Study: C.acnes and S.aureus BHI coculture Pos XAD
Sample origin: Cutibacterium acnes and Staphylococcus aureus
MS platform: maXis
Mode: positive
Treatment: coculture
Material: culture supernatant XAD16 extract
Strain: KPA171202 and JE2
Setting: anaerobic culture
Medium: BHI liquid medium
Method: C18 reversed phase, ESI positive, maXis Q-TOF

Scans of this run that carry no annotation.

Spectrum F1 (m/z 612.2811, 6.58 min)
m/z (Th):
186.1232, 214.1173, 229.1537, 230.1136, 244.1280, 245.1177, 266.1482, 284.1218, 288.1555, 397.2090
rel. int.:
999, 286, 208, 220, 207, 263, 210, 469, 292, 308

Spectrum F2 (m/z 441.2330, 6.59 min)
m/z (Th):
120.0781, 133.0598, 176.0692, 184.1294, 188.0709, 213.0839, 229.1523, 230.1111, 231.1138, 293.1453
rel. int.:
64, 74, 109, 135, 70, 426, 69, 999, 65, 120

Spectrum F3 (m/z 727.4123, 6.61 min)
m/z (Th):
183.1486, 211.1414, 229.1536, 230.1549, 261.1338, 262.1382, 289.1284, 290.1282, 386.1835, 439.2908
rel. int.:
111, 137, 999, 150, 761, 129, 771, 113, 174, 115

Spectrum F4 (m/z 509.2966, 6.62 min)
m/z (Th):
116.0690, 155.0811, 156.0990, 183.1473, 197.1282, 281.1501, 282.1523, 283.1282, 284.1219, 397.2082
rel. int.:
325, 235, 219, 215, 182, 999, 191, 146, 318, 147

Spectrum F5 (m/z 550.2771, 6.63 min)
m/z (Th):
155.0813, 183.1480, 213.0856, 229.1529, 230.1119, 231.1141, 252.1332, 337.2224, 359.1582, 365.2149
rel. int.:
136, 313, 184, 445, 999, 145, 181, 446, 320, 210

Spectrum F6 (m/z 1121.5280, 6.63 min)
m/z (Th):
230.1126, 245.1119, 337.2198, 365.2195, 366.2204, 594.3236, 595.3289, 596.3270, 1104.5033, 1121.5292
rel. int.:
93, 77, 104, 263, 100, 366, 214, 95, 76, 999

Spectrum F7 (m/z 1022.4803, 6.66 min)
m/z (Th):
284.1215, 383.1909, 397.2089, 468.2792, 496.2748, 595.3456, 724.3859, 924.5019, 925.5042, 1022.4790
rel. int.:
123, 198, 212, 120, 387, 271, 150, 345, 157, 999

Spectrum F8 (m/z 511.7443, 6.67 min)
m/z (Th):
116.0690, 155.0809, 201.1234, 229.1569, 281.1474, 282.1525, 284.1233, 312.1545, 369.2135, 397.2054
rel. int.:
334, 251, 343, 230, 999, 290, 782, 497, 275, 453

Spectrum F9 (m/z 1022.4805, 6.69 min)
m/z (Th):
383.1919, 397.2060, 468.2829, 496.2749, 497.2780, 595.3478, 724.3892, 924.5040, 925.5064, 1022.4804
rel. int.:
185, 159, 128, 452, 133, 270, 144, 374, 222, 999

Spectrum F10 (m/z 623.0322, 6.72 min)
m/z (Th):
393.9701, 413.9750, 415.9744, 455.9906, 475.9937, 477.9891, 540.0059, 541.0099, 558.0158, 623.0315
rel. int.:
171, 115, 157, 159, 180, 336, 999, 120, 253, 974

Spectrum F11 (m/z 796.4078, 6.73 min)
m/z (Th):
183.1476, 211.1444, 215.1392, 217.1156, 229.1521, 244.1274, 312.1913, 318.1633, 366.1646, 528.2996
rel. int.:
464, 503, 307, 972, 319, 369, 999, 509, 493, 539

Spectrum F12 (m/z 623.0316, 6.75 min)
m/z (Th):
393.9673, 413.9811, 415.9737, 455.9887, 475.9955, 477.9881, 540.0059, 541.0060, 558.0152, 623.0316
rel. int.:
165, 132, 146, 158, 171, 345, 906, 126, 304, 999

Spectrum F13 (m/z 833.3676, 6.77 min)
m/z (Th):
185.0914, 229.1531, 244.1282, 260.1229, 261.1263, 340.1492, 383.1880, 411.1853, 412.1856, 423.1859
rel. int.:
151, 146, 133, 999, 190, 113, 177, 614, 111, 179

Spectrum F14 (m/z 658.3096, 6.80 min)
m/z (Th):
199.1032, 217.1338, 227.1019, 229.1525, 230.1138, 239.1356, 245.1118, 246.1152, 267.1329, 268.1353
rel. int.:
21, 24, 44, 31, 22, 22, 999, 123, 350, 46

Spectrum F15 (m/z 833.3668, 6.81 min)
m/z (Th):
136.0745, 159.0749, 215.1364, 229.1540, 260.1221, 261.1231, 383.1924, 411.1873, 423.1907, 574.2495
rel. int.:
108, 91, 88, 164, 999, 119, 180, 570, 116, 81

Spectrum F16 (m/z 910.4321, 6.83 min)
m/z (Th):
229.1500, 244.1290, 245.1112, 383.2257, 384.2297, 649.3354, 797.3444, 798.3582, 908.4246, 910.4313
rel. int.:
80, 38, 36, 96, 66, 35, 74, 51, 35, 999

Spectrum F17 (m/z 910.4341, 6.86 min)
m/z (Th):
203.1012, 215.1425, 229.1532, 244.1285, 245.1112, 344.1861, 545.2359, 797.3422, 908.4213, 910.4340
rel. int.:
131, 103, 239, 208, 101, 78, 73, 123, 79, 999

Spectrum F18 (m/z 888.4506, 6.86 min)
m/z (Th):
215.1336, 229.1539, 230.1129, 244.1269, 286.1768, 344.1797, 359.1563, 383.2285, 384.2302, 885.4687
rel. int.:
148, 685, 162, 231, 296, 174, 167, 999, 290, 161

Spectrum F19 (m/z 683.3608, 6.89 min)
m/z (Th):
133.0587, 213.0858, 229.1543, 230.1122, 231.1144, 244.1274, 327.1921, 329.1810, 355.1854, 356.1880
rel. int.:
29, 96, 24, 999, 111, 16, 37, 25, 113, 19

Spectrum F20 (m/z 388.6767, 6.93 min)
m/z (Th):
136.0743, 159.0755, 185.0903, 188.1413, 197.1274, 203.1012, 204.1044, 225.1227, 273.1021, 277.1539
rel. int.:
500, 153, 114, 289, 838, 999, 104, 214, 177, 258

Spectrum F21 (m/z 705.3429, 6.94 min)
m/z (Th):
183.1478, 211.1410, 215.1361, 229.1543, 244.1267, 245.1152, 351.1441, 616.3339, 688.3256, 705.3467
rel. int.:
202, 340, 207, 495, 312, 270, 384, 483, 324, 999

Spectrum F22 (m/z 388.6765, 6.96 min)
m/z (Th):
136.0742, 159.0762, 197.1269, 198.1297, 203.1013, 225.1217, 273.1002, 277.1507, 340.1524, 355.2610
rel. int.:
466, 175, 707, 70, 999, 168, 68, 68, 73, 140

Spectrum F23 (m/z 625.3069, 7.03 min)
m/z (Th):
183.1479, 211.1411, 228.1337, 229.1500, 273.1341, 301.1272, 397.2045, 540.0056, 622.0283, 623.0305
rel. int.:
51, 70, 112, 64, 54, 58, 39, 75, 999, 319

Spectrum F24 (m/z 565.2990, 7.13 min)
m/z (Th):
193.0967, 213.0837, 221.0915, 226.1175, 230.1124, 231.1136, 339.1992, 446.2007, 468.2455, 559.2890
rel. int.:
718, 119, 339, 353, 999, 112, 137, 214, 212, 100

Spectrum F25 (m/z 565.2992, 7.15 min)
m/z (Th):
193.0961, 213.0862, 221.0912, 226.1182, 230.1124, 231.1178, 243.1367, 339.2009, 446.2040, 468.2434
rel. int.:
787, 163, 363, 483, 999, 103, 99, 155, 163, 263

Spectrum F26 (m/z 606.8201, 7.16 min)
m/z (Th):
136.0741, 183.1492, 217.1331, 229.1530, 230.1122, 245.1242, 252.1319, 337.2234, 365.2173, 366.2198
rel. int.:
670, 211, 187, 176, 999, 300, 218, 440, 415, 157

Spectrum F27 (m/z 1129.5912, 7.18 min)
m/z (Th):
221.0893, 245.1122, 344.1803, 446.2024, 559.2841, 688.3252, 689.3351, 801.4078, 802.4171, 900.4755
rel. int.:
203, 164, 267, 362, 342, 999, 398, 441, 215, 244

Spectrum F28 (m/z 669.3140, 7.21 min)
m/z (Th):
120.0794, 136.0740, 201.1204, 234.1467, 244.1272, 245.1129, 246.1127, 262.1404, 284.1245, 408.1801
rel. int.:
67, 319, 54, 156, 52, 999, 99, 74, 68, 61

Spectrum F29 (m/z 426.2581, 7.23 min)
m/z (Th):
130.0452, 169.1333, 184.1326, 199.0536, 199.0850, 215.1385, 216.1424, 226.0542, 227.0832, 228.0827
rel. int.:
62, 92, 120, 64, 94, 999, 159, 46, 111, 51

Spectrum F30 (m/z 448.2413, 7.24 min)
m/z (Th):
120.0817, 133.0626, 193.0971, 221.0901, 237.1179, 252.1179, 275.1242, 349.1734, 350.1803, 448.2389
rel. int.:
133, 118, 305, 116, 179, 182, 112, 999, 241, 979

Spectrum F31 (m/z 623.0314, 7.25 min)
m/z (Th):
351.9549, 393.9719, 415.9737, 455.9850, 475.9928, 477.9877, 540.0052, 541.0078, 558.0168, 623.0325
rel. int.:
128, 150, 172, 191, 203, 375, 843, 130, 327, 999

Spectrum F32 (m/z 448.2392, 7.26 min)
m/z (Th):
120.0790, 133.0607, 136.0736, 193.0954, 214.1449, 237.1180, 261.1031, 349.1727, 355.1261, 448.2390
rel. int.:
105, 144, 118, 224, 104, 214, 110, 999, 103, 708

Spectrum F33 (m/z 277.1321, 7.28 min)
m/z (Th):
117.0560, 118.0662, 132.0426, 132.0787, 142.0629, 160.0743, 184.0751, 219.0916, 249.1372, 260.1111
rel. int.:
91, 105, 100, 457, 150, 999, 115, 133, 92, 108

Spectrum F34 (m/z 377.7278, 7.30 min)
m/z (Th):
130.0463, 147.0768, 174.1260, 188.1420, 227.1018, 244.1286, 287.2096, 288.2126, 315.2054, 316.2101
rel. int.:
131, 239, 531, 686, 252, 466, 999, 167, 707, 157

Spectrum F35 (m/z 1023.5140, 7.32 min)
m/z (Th):
215.1410, 229.1542, 230.1125, 245.1160, 326.2003, 383.2234, 384.2255, 583.3237, 827.4243, 1023.5201
rel. int.:
138, 211, 160, 317, 130, 136, 141, 221, 120, 999

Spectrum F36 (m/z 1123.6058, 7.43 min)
m/z (Th):
295.1638, 344.1799, 392.2182, 472.2381, 539.2853, 540.2848, 583.3215, 652.3685, 653.3748, 780.4252
rel. int.:
537, 778, 511, 370, 999, 299, 504, 759, 394, 326

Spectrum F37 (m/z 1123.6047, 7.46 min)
m/z (Th):
295.1636, 344.1808, 392.2184, 472.2404, 511.2896, 539.2845, 540.2874, 583.3242, 652.3699, 653.3751
rel. int.:
534, 826, 431, 355, 325, 999, 315, 521, 833, 305

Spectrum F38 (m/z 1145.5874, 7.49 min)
m/z (Th):
227.1004, 229.1552, 344.1855, 345.1810, 392.2115, 472.2547, 539.2887, 653.3635, 798.3198, 1145.5876
rel. int.:
59, 117, 68, 55, 67, 53, 69, 53, 80, 999

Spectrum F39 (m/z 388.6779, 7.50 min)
m/z (Th):
136.0739, 159.0774, 197.1265, 203.1015, 225.1200, 226.1211, 245.1082, 294.1393, 340.1495, 355.2631
rel. int.:
348, 176, 710, 999, 200, 103, 170, 125, 112, 418

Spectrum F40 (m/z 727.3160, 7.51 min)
m/z (Th):
212.0970, 229.1532, 230.1550, 244.1260, 245.1079, 369.1740, 397.1642, 440.2481, 468.2463, 496.2373
rel. int.:
65, 999, 119, 76, 75, 101, 88, 123, 67, 94

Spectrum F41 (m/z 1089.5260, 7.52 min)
m/z (Th):
233.1271, 261.1232, 376.1856, 377.1860, 454.1899, 489.2718, 601.2606, 602.2648, 714.3481, 715.3476
rel. int.:
193, 734, 999, 135, 503, 139, 711, 225, 332, 156

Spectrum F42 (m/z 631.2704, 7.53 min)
m/z (Th):
147.0774, 183.0936, 184.0732, 215.0807, 223.0708, 229.0967, 230.1004, 241.0815, 258.1073, 259.1130
rel. int.:
67, 49, 172, 87, 51, 999, 129, 91, 218, 49

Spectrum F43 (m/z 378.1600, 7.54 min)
m/z (Th):
120.0787, 130.0631, 131.0676, 245.1034, 247.0845, 335.1255, 346.1325, 347.1416, 348.1461, 349.1442
rel. int.:
36, 546, 66, 74, 51, 31, 220, 999, 219, 58

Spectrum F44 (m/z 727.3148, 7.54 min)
m/z (Th):
211.1411, 212.1016, 229.1534, 230.1587, 244.1272, 369.1774, 397.1684, 437.1927, 438.1960, 440.2507
rel. int.:
99, 247, 999, 168, 115, 194, 107, 447, 165, 234

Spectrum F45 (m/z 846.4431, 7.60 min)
m/z (Th):
119.0839, 120.0882, 135.0792, 229.1551, 244.1271, 281.1361, 415.2106, 416.2198, 437.1922, 438.1939
rel. int.:
860, 105, 454, 106, 71, 382, 620, 146, 999, 74

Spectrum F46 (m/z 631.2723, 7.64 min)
m/z (Th):
130.0612, 147.0767, 183.0946, 184.0738, 229.0960, 230.1004, 241.0817, 255.1499, 258.1071, 356.1592
rel. int.:
42, 97, 85, 247, 999, 149, 111, 45, 205, 61

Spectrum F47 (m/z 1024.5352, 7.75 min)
m/z (Th):
245.1116, 295.1650, 373.1724, 392.2182, 393.2196, 511.2863, 539.2853, 540.2868, 583.3188, 652.3683
rel. int.:
567, 738, 217, 590, 222, 265, 999, 268, 328, 716

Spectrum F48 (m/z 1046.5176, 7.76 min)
m/z (Th):
179.0355, 204.0857, 227.1030, 229.1554, 245.1184, 302.1642, 440.2428, 653.3585, 1044.4962, 1046.5179
rel. int.:
51, 49, 42, 125, 72, 40, 76, 46, 47, 999

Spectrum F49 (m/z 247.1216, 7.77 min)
m/z (Th):
130.0631, 131.0657, 160.1127, 202.1208, 217.0871, 218.0941, 219.1000, 243.0912, 244.0992, 245.1056
rel. int.:
999, 50, 66, 55, 365, 574, 157, 181, 45, 941

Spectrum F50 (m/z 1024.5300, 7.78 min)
m/z (Th):
245.1122, 295.1632, 355.1622, 392.2174, 511.2893, 539.2833, 540.2880, 583.3226, 652.3700, 653.3735
rel. int.:
540, 709, 251, 652, 321, 999, 252, 499, 642, 213

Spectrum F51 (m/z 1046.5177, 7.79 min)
m/z (Th):
229.1581, 244.1276, 245.1144, 274.0942, 344.1779, 539.2815, 583.3267, 653.3687, 827.4291, 1046.5177
rel. int.:
49, 62, 74, 28, 108, 35, 35, 46, 37, 999

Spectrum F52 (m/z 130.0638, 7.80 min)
m/z (Th):
103.0519, 104.0576, 128.0454, 130.0637
rel. int.:
424, 45, 75, 999

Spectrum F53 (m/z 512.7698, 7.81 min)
m/z (Th):
207.1085, 217.1322, 245.1145, 255.1308, 295.1638, 342.1807, 358.2131, 455.2671, 472.2987, 486.2804
rel. int.:
105, 190, 999, 143, 313, 192, 131, 223, 115, 120

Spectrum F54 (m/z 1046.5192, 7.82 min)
m/z (Th):
229.1499, 244.1288, 245.1155, 326.2094, 344.1738, 392.2243, 539.2830, 583.3120, 584.3324, 1046.5203
rel. int.:
17, 38, 20, 19, 23, 23, 20, 17, 16, 999

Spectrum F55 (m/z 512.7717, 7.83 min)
m/z (Th):
217.1325, 227.0998, 245.1130, 246.1153, 283.1270, 295.1639, 342.1821, 358.2112, 392.2195, 455.2631
rel. int.:
215, 97, 999, 170, 175, 345, 153, 112, 130, 293

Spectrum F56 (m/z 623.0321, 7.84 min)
m/z (Th):
393.9701, 413.9732, 415.9716, 455.9852, 475.9923, 477.9890, 540.0078, 541.0121, 558.0148, 623.0330
rel. int.:
186, 111, 120, 180, 279, 318, 851, 127, 274, 999

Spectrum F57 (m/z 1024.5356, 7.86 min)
m/z (Th):
245.1119, 295.1635, 355.1614, 392.2171, 511.2898, 539.2867, 540.2902, 583.3230, 652.3696, 653.3685
rel. int.:
510, 666, 280, 833, 322, 999, 303, 538, 679, 260

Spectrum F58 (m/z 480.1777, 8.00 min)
m/z (Th):
213.1348, 229.1507, 251.0994, 251.1357, 269.1319, 270.0392, 367.0919, 368.0941, 382.1748, 480.1782
rel. int.:
80, 82, 93, 107, 73, 274, 999, 162, 97, 498

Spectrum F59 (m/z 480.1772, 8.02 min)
m/z (Th):
130.0692, 207.1120, 217.1311, 237.0455, 251.1337, 269.1177, 270.0423, 367.0921, 434.2010, 480.1754
rel. int.:
92, 183, 82, 150, 99, 79, 135, 999, 81, 620

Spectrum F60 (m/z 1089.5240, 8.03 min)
m/z (Th):
229.1500, 233.1256, 261.1217, 376.1850, 377.1891, 454.1938, 489.2678, 601.2654, 602.2617, 714.3441
rel. int.:
175, 210, 582, 999, 326, 817, 188, 683, 416, 489

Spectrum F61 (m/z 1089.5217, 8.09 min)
m/z (Th):
233.1313, 261.1231, 376.1846, 377.1884, 454.1928, 455.1963, 601.2597, 602.2664, 714.3334, 715.3510
rel. int.:
270, 679, 893, 217, 549, 256, 999, 362, 293, 149

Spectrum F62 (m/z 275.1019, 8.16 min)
m/z (Th):
129.0658, 147.0426, 156.0766, 157.0825, 159.0920, 168.0799, 184.0738, 185.0723, 202.0849, 203.0862
rel. int.:
67, 267, 133, 87, 153, 179, 999, 136, 509, 55

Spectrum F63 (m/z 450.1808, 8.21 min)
m/z (Th):
130.0636, 232.0973, 245.1068, 246.1125, 257.1060, 258.1062, 275.1168, 303.1129, 321.1222, 322.1256
rel. int.:
558, 49, 559, 182, 243, 51, 334, 50, 999, 191

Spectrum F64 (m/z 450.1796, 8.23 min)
m/z (Th):
130.0636, 158.0599, 232.0995, 245.1059, 246.1123, 257.1071, 275.1170, 303.1140, 321.1218, 322.1248
rel. int.:
664, 49, 106, 558, 191, 208, 198, 106, 999, 190

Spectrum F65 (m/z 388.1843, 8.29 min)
m/z (Th):
112.1088, 130.0638, 171.0144, 183.0883, 184.0741, 185.0783, 188.0742, 229.0952, 240.0719, 243.1072
rel. int.:
51, 179, 53, 269, 999, 87, 106, 286, 54, 51

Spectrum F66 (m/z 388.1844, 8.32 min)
m/z (Th):
120.0799, 130.0663, 146.0581, 156.0774, 183.0904, 184.0744, 185.1030, 188.0663, 229.0963, 230.1012
rel. int.:
73, 213, 90, 83, 313, 999, 90, 79, 407, 119

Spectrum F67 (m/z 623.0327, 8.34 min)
m/z (Th):
331.9536, 393.9695, 413.9760, 455.9837, 475.9918, 477.9890, 540.0054, 541.0075, 558.0173, 623.0307
rel. int.:
125, 181, 148, 208, 164, 397, 960, 156, 374, 999

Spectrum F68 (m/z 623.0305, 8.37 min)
m/z (Th):
393.9713, 413.9767, 415.9713, 455.9861, 475.9933, 477.9883, 540.0053, 541.0086, 558.0165, 623.0326
rel. int.:
205, 201, 135, 165, 216, 359, 992, 144, 318, 999

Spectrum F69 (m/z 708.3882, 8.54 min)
m/z (Th):
147.0761, 229.1560, 230.1117, 244.1284, 245.0978, 245.1266, 269.1490, 338.2091, 366.2095, 705.3384
rel. int.:
177, 97, 125, 999, 100, 196, 79, 86, 187, 75

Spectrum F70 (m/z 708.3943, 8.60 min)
m/z (Th):
147.0753, 189.0903, 229.1576, 244.1285, 245.1301, 269.1486, 366.2069, 437.1953, 705.3348, 706.3615
rel. int.:
101, 52, 67, 999, 132, 97, 112, 55, 67, 75

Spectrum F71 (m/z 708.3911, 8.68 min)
m/z (Th):
147.0758, 213.1570, 227.1007, 229.1499, 241.1510, 244.1270, 245.1309, 269.1506, 366.2025, 367.2137
rel. int.:
65, 37, 38, 57, 49, 999, 170, 50, 110, 39

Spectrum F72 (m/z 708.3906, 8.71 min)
m/z (Th):
147.0727, 227.1051, 229.1506, 241.1515, 244.1275, 245.1299, 269.1515, 338.2072, 366.1993, 367.2029
rel. int.:
162, 45, 64, 103, 999, 141, 51, 49, 115, 40

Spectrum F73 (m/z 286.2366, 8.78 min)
m/z (Th):
110.0703, 116.0715, 132.1008, 137.0072, 155.0173, 171.0121, 172.0153, 173.0152, 178.1335, 221.0971
rel. int.:
220, 57, 81, 69, 386, 999, 133, 70, 109, 47

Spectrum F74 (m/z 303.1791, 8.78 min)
m/z (Th):
121.0139, 137.0053, 139.0238, 155.0179, 171.0127, 172.0144, 173.0055, 221.0978, 237.0941, 273.0991
rel. int.:
68, 84, 80, 197, 999, 201, 71, 158, 185, 70

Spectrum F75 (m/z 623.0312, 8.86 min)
m/z (Th):
331.9536, 393.9686, 413.9749, 455.9898, 475.9930, 477.9897, 540.0040, 541.0078, 558.0183, 623.0331
rel. int.:
120, 273, 163, 199, 198, 381, 999, 164, 346, 978

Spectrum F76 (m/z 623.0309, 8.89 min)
m/z (Th):
393.9673, 413.9756, 415.9745, 455.9910, 475.9926, 477.9907, 540.0052, 541.0104, 558.0132, 623.0318
rel. int.:
205, 126, 120, 161, 132, 278, 999, 122, 332, 944

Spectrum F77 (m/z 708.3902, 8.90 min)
m/z (Th):
147.0753, 229.1515, 241.1623, 244.1283, 245.1312, 246.1289, 366.2007, 428.2108, 705.3525, 706.3453
rel. int.:
312, 98, 79, 999, 153, 75, 382, 84, 229, 166

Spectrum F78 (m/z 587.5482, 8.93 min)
m/z (Th):
120.0802, 156.9596, 178.9469, 181.0964, 223.0707, 229.1510, 245.1191, 282.1519, 311.0441, 587.5496
rel. int.:
110, 147, 78, 77, 64, 93, 82, 90, 74, 999

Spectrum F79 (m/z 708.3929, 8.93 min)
m/z (Th):
147.0709, 213.1624, 215.1430, 229.1539, 244.1292, 245.1285, 366.1979, 367.2044, 705.3491, 706.3370
rel. int.:
108, 90, 79, 88, 999, 78, 131, 78, 152, 128

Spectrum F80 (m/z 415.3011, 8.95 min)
m/z (Th):
96.0762, 119.0852, 120.0787, 223.0761, 259.1035, 267.1149, 291.1708, 365.1747, 381.2838, 415.2998
rel. int.:
67, 66, 90, 76, 115, 78, 69, 62, 137, 999

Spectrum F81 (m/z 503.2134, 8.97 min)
m/z (Th):
130.0636, 170.0601, 183.0886, 184.0734, 185.0774, 188.0672, 229.0956, 229.1588, 230.1011, 231.0979
rel. int.:
116, 85, 158, 386, 83, 97, 999, 73, 132, 81

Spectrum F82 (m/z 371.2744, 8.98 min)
m/z (Th):
110.1003, 130.0555, 144.0866, 160.0746, 169.0028, 193.1535, 252.0526, 324.2251, 334.1505, 371.2762
rel. int.:
54, 92, 55, 55, 58, 58, 58, 56, 55, 999

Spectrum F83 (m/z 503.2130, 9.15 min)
m/z (Th):
130.0654, 183.0905, 184.0749, 185.0777, 188.0675, 199.1055, 229.0958, 230.1001, 257.0905, 283.1404
rel. int.:
87, 263, 562, 78, 98, 59, 999, 115, 63, 60

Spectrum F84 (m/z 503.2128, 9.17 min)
m/z (Th):
130.0636, 146.0579, 183.0898, 184.0743, 185.0766, 188.0691, 199.1097, 229.0957, 230.0990, 257.0884
rel. int.:
116, 31, 213, 616, 100, 94, 34, 999, 174, 44

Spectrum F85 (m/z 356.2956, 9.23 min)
m/z (Th):
96.9986, 102.0450, 119.0481, 133.0676, 149.0623, 150.0640, 151.0800, 201.1278, 213.0938, 228.1275
rel. int.:
396, 316, 383, 999, 324, 627, 559, 563, 675, 300

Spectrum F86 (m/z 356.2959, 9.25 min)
m/z (Th):
97.0463, 101.0425, 115.0559, 119.0514, 133.0664, 147.0841, 155.0644, 185.0660, 195.0874, 241.0946
rel. int.:
346, 293, 306, 949, 999, 306, 316, 367, 370, 394

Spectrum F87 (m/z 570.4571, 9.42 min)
m/z (Th):
133.0843, 134.0873, 177.1106, 178.1170, 221.1381, 239.1484, 283.1791, 327.1998, 371.2278, 372.2299
rel. int.:
999, 95, 503, 64, 136, 105, 47, 133, 489, 94

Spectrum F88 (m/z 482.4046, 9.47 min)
m/z (Th):
133.0838, 134.0892, 177.1099, 178.1142, 195.1220, 196.1231, 221.1405, 239.1478, 283.1731, 284.1785
rel. int.:
999, 86, 304, 33, 189, 30, 47, 253, 786, 78

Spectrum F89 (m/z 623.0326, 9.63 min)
m/z (Th):
393.9703, 415.9686, 455.9864, 475.9880, 477.9908, 540.0078, 541.0068, 558.0161, 620.4465, 623.0328
rel. int.:
178, 108, 153, 159, 415, 946, 108, 274, 146, 999

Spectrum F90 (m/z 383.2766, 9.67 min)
m/z (Th):
98.0581, 180.0992, 234.1090, 236.1251, 279.1810, 291.1677, 292.1705, 336.2320, 381.2867, 383.2752
rel. int.:
91, 119, 132, 208, 98, 379, 164, 327, 386, 999

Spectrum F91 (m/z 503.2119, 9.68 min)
m/z (Th):
130.0628, 146.0589, 183.0892, 184.0741, 185.0760, 188.0698, 209.0561, 229.0962, 230.0996, 237.0499
rel. int.:
68, 45, 221, 546, 78, 129, 43, 999, 149, 53

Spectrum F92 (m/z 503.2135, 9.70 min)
m/z (Th):
130.0632, 183.0896, 184.0733, 185.0790, 188.0704, 209.0535, 229.0967, 230.1000, 237.0496, 255.1492
rel. int.:
95, 212, 561, 52, 81, 60, 999, 151, 49, 43

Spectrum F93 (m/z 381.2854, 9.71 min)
m/z (Th):
126.0921, 206.1192, 231.0530, 234.1091, 236.1229, 279.1745, 291.1682, 336.2299, 337.2302, 381.2833
rel. int.:
125, 122, 147, 290, 125, 145, 600, 606, 113, 999

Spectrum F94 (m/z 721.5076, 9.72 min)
m/z (Th):
134.0886, 178.9438, 183.1487, 408.0258, 428.2227, 437.2048, 545.1724, 587.5325, 719.4194, 721.5096
rel. int.:
12, 16, 14, 12, 12, 20, 13, 14, 19, 999

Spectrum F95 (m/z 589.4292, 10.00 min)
m/z (Th):
171.0548, 178.9437, 184.0739, 310.3094, 321.0982, 497.3790, 587.2662, 587.3150, 587.5457, 589.4283
rel. int.:
19, 22, 19, 18, 18, 23, 19, 22, 556, 999

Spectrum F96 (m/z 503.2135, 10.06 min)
m/z (Th):
130.0631, 159.0910, 183.0910, 184.0759, 185.0765, 188.0704, 199.1088, 229.0962, 230.1009, 501.3768
rel. int.:
52, 37, 161, 453, 63, 75, 51, 656, 83, 999

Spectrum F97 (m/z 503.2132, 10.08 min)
m/z (Th):
130.0643, 146.0566, 183.0918, 184.0744, 185.0800, 188.0687, 229.0961, 230.1022, 265.1355, 501.3751
rel. int.:
85, 41, 132, 565, 74, 65, 999, 165, 40, 897

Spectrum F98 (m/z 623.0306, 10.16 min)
m/z (Th):
393.9701, 413.9780, 415.9713, 455.9875, 475.9942, 477.9902, 540.0048, 541.0064, 558.0151, 623.0316
rel. int.:
158, 126, 121, 144, 143, 384, 714, 105, 277, 999

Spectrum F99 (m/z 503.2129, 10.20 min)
m/z (Th):
130.0649, 183.0937, 184.0741, 185.0786, 229.0959, 230.0988, 255.1471, 257.0890, 328.1619, 501.3849
rel. int.:
127, 55, 388, 72, 999, 162, 51, 47, 44, 107

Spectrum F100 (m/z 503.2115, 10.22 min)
m/z (Th):
130.0645, 156.0813, 183.0917, 184.0742, 188.0701, 199.1074, 229.0963, 230.1009, 257.0905, 501.3801
rel. int.:
142, 82, 203, 750, 60, 144, 999, 101, 93, 167

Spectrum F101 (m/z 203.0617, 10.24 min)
m/z (Th):
96.0456, 118.0637, 147.0945, 159.0911, 161.0871, 164.0298, 175.0974, 188.0390, 189.0403, 203.0612
rel. int.:
52, 38, 41, 40, 39, 61, 52, 129, 40, 999

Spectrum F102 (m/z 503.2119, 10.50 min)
m/z (Th):
130.0638, 176.0628, 183.0938, 184.0751, 188.0680, 229.0960, 230.0977, 461.2714, 501.3596, 503.2090
rel. int.:
96, 62, 176, 607, 109, 999, 182, 69, 163, 106

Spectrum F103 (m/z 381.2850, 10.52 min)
m/z (Th):
112.0745, 126.0900, 178.0863, 225.1579, 234.1102, 236.1254, 279.1701, 291.1716, 336.2265, 381.2818
rel. int.:
235, 132, 190, 143, 275, 176, 197, 874, 880, 999

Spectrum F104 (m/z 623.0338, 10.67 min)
m/z (Th):
331.9532, 393.9712, 413.9753, 415.9738, 475.9935, 477.9918, 540.0051, 540.9986, 558.0140, 623.0310
rel. int.:
150, 362, 172, 209, 268, 284, 811, 171, 309, 999

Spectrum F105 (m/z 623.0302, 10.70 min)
m/z (Th):
393.9709, 413.9771, 415.9688, 455.9850, 475.9903, 477.9881, 540.0071, 541.0143, 558.0164, 623.0300
rel. int.:
274, 122, 134, 122, 246, 489, 999, 102, 386, 992

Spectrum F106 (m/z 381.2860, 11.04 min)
m/z (Th):
126.0920, 180.0997, 206.1143, 225.1599, 234.1115, 236.1255, 279.1738, 291.1724, 336.2298, 381.2855
rel. int.:
213, 192, 165, 197, 515, 214, 190, 913, 999, 976

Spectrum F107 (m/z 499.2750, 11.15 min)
m/z (Th):
124.0829, 125.1103, 229.0992, 313.1543, 324.1048, 341.1198, 372.1864, 410.2130, 454.2557, 499.2734
rel. int.:
66, 68, 186, 67, 109, 62, 67, 130, 64, 999

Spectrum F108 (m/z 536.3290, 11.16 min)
m/z (Th):
253.0420, 281.2942, 282.2779, 283.2825, 299.3006, 309.1088, 365.1679, 392.2084, 489.2628, 499.2729
rel. int.:
163, 73, 999, 191, 97, 190, 211, 64, 110, 161

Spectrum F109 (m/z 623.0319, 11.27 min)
m/z (Th):
331.9526, 393.9688, 455.9865, 475.9962, 477.9930, 478.9945, 540.0040, 541.0151, 558.0158, 623.0305
rel. int.:
173, 142, 187, 182, 215, 120, 999, 171, 326, 624

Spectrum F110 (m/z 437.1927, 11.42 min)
m/z (Th):
175.0305, 176.0383, 176.0617, 203.0756, 227.1306, 307.0971, 319.1176, 335.1337, 435.2398, 437.1890
rel. int.:
111, 78, 77, 116, 62, 102, 64, 77, 66, 999

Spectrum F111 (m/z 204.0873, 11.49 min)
m/z (Th):
124.0822, 130.0678, 132.0573, 148.1048, 163.0305, 186.1012, 187.0830, 188.0187, 188.0375, 202.1049
rel. int.:
430, 430, 557, 430, 999, 448, 454, 630, 756, 496

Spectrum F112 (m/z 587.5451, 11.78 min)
m/z (Th):
122.0723, 162.0484, 175.0360, 176.0598, 302.1018, 312.0313, 437.1974, 473.1621, 523.2102, 587.5480
rel. int.:
56, 89, 178, 66, 59, 54, 66, 94, 59, 999

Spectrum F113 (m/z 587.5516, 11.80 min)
m/z (Th):
120.0809, 133.0873, 175.0296, 177.0419, 239.0217, 295.0976, 428.0998, 437.1861, 451.2021, 587.5519
rel. int.:
51, 112, 160, 57, 65, 50, 56, 143, 69, 999

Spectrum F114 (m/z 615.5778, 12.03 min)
m/z (Th):
175.0312, 176.0620, 209.0869, 229.0496, 229.0964, 248.0290, 348.1828, 411.1491, 439.2117, 615.5838
rel. int.:
286, 54, 90, 58, 92, 64, 55, 67, 61, 999

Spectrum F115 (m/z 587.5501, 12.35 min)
m/z (Th):
120.0010, 175.0296, 176.0654, 210.1471, 243.1848, 307.0914, 475.1722, 547.2112, 560.2161, 587.5457
rel. int.:
66, 126, 119, 59, 59, 70, 65, 68, 75, 999

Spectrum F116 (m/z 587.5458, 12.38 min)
m/z (Th):
160.0369, 162.0428, 175.0345, 262.1123, 263.1529, 276.1271, 362.9916, 398.1644, 412.2022, 587.5476
rel. int.:
48, 50, 132, 52, 49, 48, 45, 60, 43, 999

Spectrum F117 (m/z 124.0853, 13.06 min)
m/z (Th):
106.0631, 107.0592, 121.0852, 124.0847
rel. int.:
26, 164, 29, 999

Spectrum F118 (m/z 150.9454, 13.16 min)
m/z (Th):
102.9243, 102.9446, 118.9139, 119.0058, 136.0016, 136.9296
rel. int.:
853, 522, 965, 427, 376, 999
